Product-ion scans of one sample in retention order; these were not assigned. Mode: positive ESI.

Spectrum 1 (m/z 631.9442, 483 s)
"m/z","RA"
"81.0363","15"
"99.0861","37"
"101.1015","18"
"103.0455","47"
"108.0910","24"
"115.0804","13"
"117.0959","100"
"137.1105","18"
"157.1066","20"
"157.1272","28"
"175.1375","74"
"186.1293","27"
"219.1251","14"
"233.1815","31"
"313.2010","26"
"314.2068","13"
"331.2104","19"
"337.2383","19"
"353.2351","24"
"354.2301","15"
"371.2454","15"
"375.1991","37"
"389.2541","36"
"433.2450","46"
"447.2945","17"
"491.2841","35"
"492.2817","13"
"505.3327","19"
"549.3264","36"
"563.3829","13"
"605.4077","28"
"605.9136","33"
"607.3641","38"
"628.4272","41"
"629.4382","84"

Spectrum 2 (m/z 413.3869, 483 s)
"m/z","RA"
"149.1005","100"
"150.1031","11"
"151.0795","3"
"175.1148","8"
"189.1315","47"
"190.1351","6"
"203.1464","4"

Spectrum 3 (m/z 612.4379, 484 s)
"m/z","RA"
"87.0495","43"
"95.0912","18"
"99.0848","33"
"108.0913","61"
"109.1056","14"
"115.0792","22"
"117.0959","100"
"131.0746","41"
"137.1134","34"
"151.1172","15"
"157.1056","16"
"157.1242","14"
"175.1380","88"
"177.1231","14"
"184.0748","29"
"209.1538","17"
"233.1793","49"
"279.2354","60"
"280.2385","25"
"297.2448","22"
"331.1776","15"
"371.2447","19"
"389.2189","25"
"389.2444","21"
"429.2566","14"
"447.2583","34"
"471.3800","25"
"505.3081","17"
"563.3391","27"
"576.8788","15"
"583.3983","47"
"583.8966","28"
"584.4018","18"
"609.3327","24"
"609.4296","19"
"610.3516","23"

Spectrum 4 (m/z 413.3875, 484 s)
"m/z","RA"
"149.1002","100"
"150.1038","11"
"151.0785","3"
"174.1068","5"
"175.1171","8"
"189.1311","41"
"190.1343","7"
"203.1442","5"

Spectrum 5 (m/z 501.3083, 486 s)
"m/z","RA"
"498.3643","3"
"499.3465","77"
"499.3745","100"

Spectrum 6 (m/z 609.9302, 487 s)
"m/z","RA"
"87.0474","18"
"99.0841","26"
"108.0911","20"
"115.0787","21"
"117.0592","52"
"117.0963","100"
"131.0756","29"
"132.1069","24"
"157.1070","33"
"157.1285","54"
"175.0986","14"
"175.1366","89"
"186.1280","17"
"233.1769","37"
"277.2202","19"
"279.2331","45"
"291.2280","15"
"297.2419","18"
"313.2010","36"
"331.1725","17"
"331.2079","17"
"389.2204","50"
"389.2495","38"
"447.2611","57"
"447.2992","23"
"505.2969","30"
"563.3454","29"
"583.3952","82"
"583.8950","38"
"606.4169","31"
"607.3785","24"
"607.4418","36"

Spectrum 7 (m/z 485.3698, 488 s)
"m/z","RA"
"114.0607","8"
"165.0954","3"
"187.0795","3"
"321.2785","100"
"322.2814","19"
"399.3250","9"
"442.3690","5"
"452.3542","6"
"470.3647","16"
"471.3661","5"
"482.3359","8"
"482.3716","21"
"483.3818","85"

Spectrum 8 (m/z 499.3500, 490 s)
"m/z","RA"
"87.0483","12"
"228.0668","13"
"274.0766","36"
"337.2125","11"
"372.2170","19"
"399.2531","9"
"481.3314","23"
"482.3320","16"
"483.3328","12"
"496.3143","9"
"496.3544","11"
"497.2823","40"
"497.3606","100"

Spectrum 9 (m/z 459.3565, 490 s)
"m/z","RA"
"81.0761","3"
"109.1062","7"
"123.1229","5"
"133.1063","4"
"135.1209","4"
"137.1013","5"
"137.1373","4"
"147.1217","3"
"149.1002","11"
"149.1354","5"
"163.1167","6"
"165.0949","100"
"166.0980","12"
"177.0938","9"
"179.1092","5"
"189.1667","4"
"191.1083","7"
"201.1314","4"
"203.1148","4"
"205.1257","10"
"235.0635","8"
"413.3424","4"
"419.1231","3"
"441.3365","3"
"457.3491","13"

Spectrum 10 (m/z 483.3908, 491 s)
"m/z","RA"
"194.1327","4"
"321.2809","20"
"331.2650","3"
"399.3278","11"
"400.3300","4"
"451.3607","3"
"453.3690","6"
"454.3806","3"
"465.3720","4"
"480.3197","8"
"481.3656","100"

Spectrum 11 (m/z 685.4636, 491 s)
"m/z","RA"
"81.0366","11"
"87.0496","28"
"99.0857","16"
"103.0441","30"
"108.0911","42"
"115.0811","25"
"117.0953","100"
"137.1101","10"
"147.0663","10"
"157.1083","35"
"157.1269","28"
"175.1369","73"
"186.1282","21"
"205.1118","16"
"215.1496","10"
"233.1787","32"
"255.1588","12"
"291.2201","10"
"313.2015","25"
"331.2091","17"
"361.1830","25"
"371.2419","11"
"389.2526","33"
"419.2287","30"
"447.2934","17"
"477.2731","33"
"478.2679","13"
"505.3343","21"
"535.3100","38"
"593.3523","25"
"594.3556","10"
"651.3928","26"
"652.3939","13"
"656.4387","10"
"682.4611","10"
"683.4904","16"

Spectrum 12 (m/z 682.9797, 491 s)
"m/z","RA"
"81.0370","10"
"87.0487","21"
"99.0851","27"
"103.0441","23"
"108.0912","28"
"115.0799","23"
"117.0954","100"
"137.1106","12"
"147.0697","12"
"157.1071","23"
"157.1259","27"
"166.1325","9"
"175.1370","72"
"186.1297","23"
"205.1110","15"
"215.1489","10"
"233.1772","38"
"234.1829","10"
"291.2215","11"
"313.2031","20"
"331.2142","10"
"361.1868","19"
"371.2397","13"
"389.2528","27"
"419.2269","26"
"447.2970","13"
"477.2637","19"
"505.3337","13"
"535.3077","24"
"536.3150","12"
"593.3593","21"
"651.3936","29"
"656.4408","12"
"679.4532","18"
"680.4470","9"
"681.4483","10"

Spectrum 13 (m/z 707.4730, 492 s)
"m/z","RA"
"87.0497","23"
"99.0854","23"
"103.0442","36"
"108.0908","19"
"115.0792","21"
"117.0955","100"
"118.0986","10"
"131.0747","13"
"133.0909","21"
"157.1082","25"
"157.1271","24"
"175.1371","84"
"186.1274","22"
"191.0965","10"
"215.1486","10"
"233.1771","33"
"291.2182","13"
"313.1996","18"
"331.2122","28"
"347.1711","18"
"371.2405","11"
"389.2535","41"
"390.2570","10"
"405.2093","28"
"447.2961","34"
"463.2524","27"
"505.3414","18"
"521.2925","23"
"579.3369","22"
"621.4197","11"
"637.3809","30"
"638.3848","10"
"678.4602","11"
"678.9560","14"
"695.4236","37"
"705.4460","11"

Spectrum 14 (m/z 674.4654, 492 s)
"m/z","RA"
"87.0498","18"
"99.0866","27"
"103.0446","43"
"115.0794","55"
"117.0957","100"
"119.0743","11"
"137.1099","11"
"147.0701","41"
"157.1266","43"
"165.0782","10"
"172.0942","19"
"175.1364","60"
"205.1109","25"
"215.1702","9"
"233.1782","43"
"263.1517","9"
"331.2114","9"
"343.1767","9"
"361.1855","46"
"362.1918","9"
"371.2419","11"
"389.2522","9"
"419.2271","66"
"420.2292","11"
"477.2668","55"
"478.2705","15"
"535.3120","47"
"536.3137","18"
"593.3518","47"
"594.3573","22"
"651.3961","63"
"652.3947","19"
"670.9280","15"
"671.4333","24"
"672.4288","17"

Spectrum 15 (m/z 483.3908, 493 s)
"m/z","RA"
"187.0405","19"
"194.1324","10"
"321.2806","66"
"322.2810","15"
"331.2704","5"
"399.3251","8"
"453.3745","35"
"454.3690","11"
"465.3800","5"
"480.3184","8"
"481.3356","78"
"481.3663","100"

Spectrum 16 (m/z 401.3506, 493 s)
"m/z","RA"
"81.0758","7"
"95.0904","8"
"97.0699","66"
"107.0914","6"
"109.0694","100"
"109.1060","7"
"110.0732","9"
"119.0905","5"
"121.1051","11"
"123.0851","18"
"123.1224","5"
"133.1045","12"
"135.1218","11"
"145.1043","7"
"147.1218","10"
"149.1372","7"
"159.1215","8"
"161.1359","7"
"163.1530","5"
"173.1367","5"
"175.1516","6"
"177.1314","12"
"189.1694","6"
"191.1478","5"
"199.1499","5"
"201.1673","6"
"203.1466","4"
"205.1989","6"
"229.1618","6"
"253.1989","7"
"281.2280","6"
"299.2438","21"
"327.2700","6"
"365.3256","9"
"383.3338","30"
"384.3361","7"

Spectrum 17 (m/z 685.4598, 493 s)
"m/z","RA"
"87.0506","19"
"99.0856","28"
"103.0443","41"
"108.0907","17"
"115.0803","14"
"117.0962","100"
"131.0752","21"
"133.0907","14"
"137.1104","12"
"147.0697","33"
"157.1073","22"
"157.1265","23"
"175.1373","65"
"186.1283","35"
"233.1769","39"
"255.1600","16"
"313.2006","28"
"331.2141","25"
"361.1849","32"
"371.2416","19"
"389.2523","37"
"419.2279","44"
"429.2840","12"
"447.2914","38"
"477.2687","32"
"487.3325","13"
"505.3343","21"
"535.3118","40"
"536.3173","14"
"563.3751","16"
"593.3550","39"
"651.3912","37"
"652.3997","18"
"656.4399","19"
"656.9396","16"
"683.4673","12"

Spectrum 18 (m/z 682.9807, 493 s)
"m/z","RA"
"87.0488","18"
"89.0646","10"
"99.0858","27"
"103.0445","22"
"108.0905","20"
"115.0805","32"
"117.0962","100"
"131.0769","10"
"147.0702","26"
"157.1115","20"
"157.1253","29"
"175.1370","87"
"186.1271","29"
"205.1098","27"
"233.1778","47"
"255.1622","16"
"291.2206","16"
"313.2035","15"
"331.2109","20"
"361.1853","30"
"389.2539","40"
"419.2306","28"
"429.2797","10"
"447.2937","23"
"477.2652","26"
"535.3126","22"
"563.3770","10"
"593.3489","26"
"651.3953","31"
"652.3926","13"
"656.4453","11"
"656.9515","13"
"679.4589","37"
"679.9600","21"
"680.4432","11"
"681.4709","15"

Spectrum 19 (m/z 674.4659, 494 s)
"m/z","RA"
"81.0372","9"
"87.0492","26"
"99.0852","32"
"103.0439","61"
"108.0911","25"
"115.0808","42"
"117.0954","100"
"119.0748","14"
"133.0913","10"
"147.0706","41"
"157.1269","36"
"175.1373","76"
"177.1187","9"
"205.1117","28"
"233.1806","28"
"263.1569","13"
"331.2097","11"
"361.1842","33"
"389.2527","9"
"419.2265","62"
"447.2949","17"
"477.2746","36"
"478.2711","15"
"505.3380","13"
"535.3115","62"
"536.3148","19"
"593.3513","63"
"594.3560","14"
"651.3913","52"
"652.3908","14"
"670.9189","18"
"671.4281","43"
"671.9246","22"
"672.4222","16"

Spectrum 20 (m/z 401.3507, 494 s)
"m/z","RA"
"81.0756","5"
"93.0751","4"
"95.0907","9"
"97.0700","67"
"98.0728","4"
"105.0753","5"
"107.0903","7"
"109.0697","100"
"109.1050","6"
"110.0735","7"
"119.0901","4"
"121.1064","8"
"123.0852","17"
"123.1213","7"
"133.1056","8"
"135.1212","8"
"145.1056","6"
"147.1210","8"
"149.1366","6"
"159.1211","8"
"161.1366","7"
"163.1158","6"
"163.1527","4"
"173.1367","6"
"175.1525","4"
"177.1311","9"
"201.1677","3"
"213.1675","4"
"231.1771","4"
"253.1984","5"
"271.2096","7"
"281.2288","4"
"299.2395","13"
"365.3223","7"
"383.3326","20"
"384.3356","6"

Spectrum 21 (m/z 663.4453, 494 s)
"m/z","RA"
"87.0509","25"
"99.0858","23"
"103.0434","41"
"108.0910","22"
"115.0811","13"
"117.0961","100"
"131.0753","10"
"157.1094","19"
"157.1271","30"
"175.1369","48"
"179.1017","12"
"186.1282","19"
"219.1268","10"
"233.1760","18"
"291.2245","10"
"313.2012","16"
"317.1624","11"
"331.2121","20"
"371.2424","18"
"375.2011","33"
"376.2014","9"
"389.2531","34"
"429.2810","10"
"433.2450","30"
"434.2450","10"
"447.2936","21"
"491.2864","30"
"492.2816","10"
"505.3375","16"
"549.3231","28"
"563.3799","12"
"607.3661","32"
"634.4287","18"
"634.9321","14"
"660.4519","14"
"661.4672","29"

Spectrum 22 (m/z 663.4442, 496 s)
"m/z","RA"
"81.0372","18"
"87.0492","16"
"99.0837","27"
"103.0441","75"
"108.0913","23"
"115.0796","34"
"117.0958","100"
"131.0757","24"
"133.0901","13"
"137.1124","15"
"157.1074","17"
"157.1268","29"
"161.0844","20"
"175.1362","80"
"186.1286","21"
"233.1787","38"
"255.1588","15"
"313.1974","30"
"317.1638","13"
"331.2126","25"
"371.2486","13"
"375.2021","43"
"389.2516","49"
"433.2446","57"
"447.2935","27"
"491.2834","45"
"505.3366","24"
"545.3681","16"
"549.3269","39"
"607.3672","35"
"634.4325","31"
"634.9289","23"
"660.4493","26"
"661.4514","35"

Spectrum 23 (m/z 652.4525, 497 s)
"m/z","RA"
"87.0502","40"
"99.0846","26"
"103.0441","62"
"108.0913","18"
"115.0809","36"
"117.0963","100"
"131.0760","19"
"157.1261","38"
"161.0842","43"
"175.1371","73"
"219.1280","23"
"233.1788","34"
"291.2202","14"
"313.2010","17"
"357.1948","16"
"371.2426","16"
"375.2005","47"
"389.2469","27"
"429.2843","14"
"433.2422","42"
"491.2844","55"
"492.2791","13"
"549.3256","43"
"593.3981","16"
"596.0656","17"
"607.3690","57"
"613.3967","16"
"620.4122","21"
"648.9133","49"
"649.4060","42"
"649.4724","35"
"649.9099","15"
"650.0757","31"
"650.4169","34"

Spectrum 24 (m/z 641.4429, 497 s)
"m/z","RA"
"87.0491","31"
"99.0861","20"
"108.0901","27"
"115.0806","26"
"117.0592","30"
"117.0959","100"
"133.0916","10"
"157.1084","17"
"157.1256","37"
"175.1015","10"
"175.1363","89"
"176.1412","12"
"186.1198","11"
"233.1777","31"
"255.1602","17"
"291.2197","20"
"313.2007","30"
"331.1814","21"
"331.2138","17"
"389.2166","27"
"389.2542","37"
"447.2659","46"
"448.2661","12"
"505.3068","22"
"563.3367","30"
"581.3861","17"
"581.7177","15"
"612.4152","44"
"612.9115","39"
"613.4164","18"
"621.3868","31"
"622.3737","11"
"639.4505","12"

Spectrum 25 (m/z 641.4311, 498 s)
"m/z","RA"
"81.0366","26"
"87.0500","19"
"99.0854","18"
"115.0807","28"
"117.0602","38"
"117.0953","100"
"131.0750","13"
"133.0878","12"
"157.1073","25"
"157.1257","29"
"175.1374","78"
"177.1191","11"
"186.1267","16"
"233.1789","33"
"313.1999","28"
"331.1789","20"
"331.2074","27"
"371.2393","21"
"389.2179","45"
"389.2509","35"
"390.2229","10"
"390.2509","11"
"447.2615","56"
"448.2583","11"
"448.2977","12"
"505.2993","52"
"506.3054","11"
"563.3387","37"
"603.4047","12"
"604.4020","10"
"612.4174","74"
"612.9144","41"
"613.4107","23"
"621.3826","42"
"639.4344","17"

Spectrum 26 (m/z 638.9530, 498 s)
"m/z","RA"
"87.0498","17"
"99.0854","23"
"108.0901","19"
"115.0802","30"
"117.0585","32"
"117.0952","100"
"157.1241","32"
"175.1023","17"
"175.1368","99"
"186.1286","20"
"215.1492","17"
"233.1781","42"
"255.1560","12"
"273.1335","12"
"291.2198","12"
"313.1667","12"
"313.2001","18"
"331.1746","17"
"331.2135","20"
"371.2398","14"
"389.2152","25"
"389.2502","35"
"447.2592","45"
"448.2585","15"
"505.2977","51"
"563.3392","28"
"564.3775","11"
"581.3855","11"
"612.4187","45"
"612.9193","30"
"613.4255","10"
"621.3923","18"
"622.3820","13"
"635.4261","21"
"635.7381","17"
"636.4146","14"

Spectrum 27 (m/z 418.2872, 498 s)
"m/z","RA"
"93.0713","5"
"106.0700","100"
"107.0734","5"
"118.0686","7"
"130.0680","5"
"133.1035","5"
"146.1021","7"
"159.1243","5"
"366.2816","8"
"384.2291","6"
"384.2927","81"
"385.2950","42"
"386.2967","5"

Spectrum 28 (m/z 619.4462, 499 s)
"m/z","RA"
"79.0728","15"
"86.1022","12"
"87.0491","59"
"89.0654","15"
"99.0854","66"
"108.0915","89"
"115.0801","41"
"117.0952","85"
"131.0762","31"
"137.1119","17"
"148.0112","11"
"157.1280","74"
"173.1213","12"
"175.1369","85"
"176.1416","12"
"233.1756","37"
"279.2349","11"
"309.2259","11"
"337.2346","23"
"393.9701","12"
"415.9729","15"
"455.9780","17"
"475.9876","24"
"477.9891","29"
"539.9572","15"
"540.0068","100"
"558.0244","35"
"583.3915","53"
"583.8881","44"
"584.4014","30"
"616.3957","30"
"616.4537","35"
"617.4350","23"

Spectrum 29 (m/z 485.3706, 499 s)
"m/z","RA"
"482.3385","6"
"482.3684","7"
"483.3831","100"

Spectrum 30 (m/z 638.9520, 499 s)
"m/z","RA"
"108.0910","20"
"115.0807","17"
"117.0592","42"
"117.0957","100"
"131.0749","15"
"157.1057","27"
"157.1274","27"
"175.1376","63"
"186.1080","12"
"186.1306","16"
"233.1793","33"
"255.1600","11"
"313.1975","20"
"331.1766","19"
"331.2132","18"
"337.0246","12"
"371.2418","18"
"389.2192","43"
"390.2518","11"
"393.0883","20"
"447.2559","32"
"447.2943","26"
"505.2975","52"
"506.3203","11"
"525.1792","15"
"563.3406","41"
"581.2451","58"
"582.2471","16"
"612.4153","66"
"612.9219","35"
"621.3846","45"
"635.4303","16"
"635.9327","13"
"636.4083","20"
"637.3038","17"
"637.4450","16"

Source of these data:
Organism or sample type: Mus musculus
Instrument: impact
Sample: extract: 50% methanol; material: feces; latitude and longitude as deposited: 32.84 N, 117.26 W; health: healthy; treatment: uninfected control; infection phase: post; method: LC-MS C18 positive ESI, maXis Impact; time: day 24 post-infection
Tags: Chagas, fecal, Trypanosoma cruzi
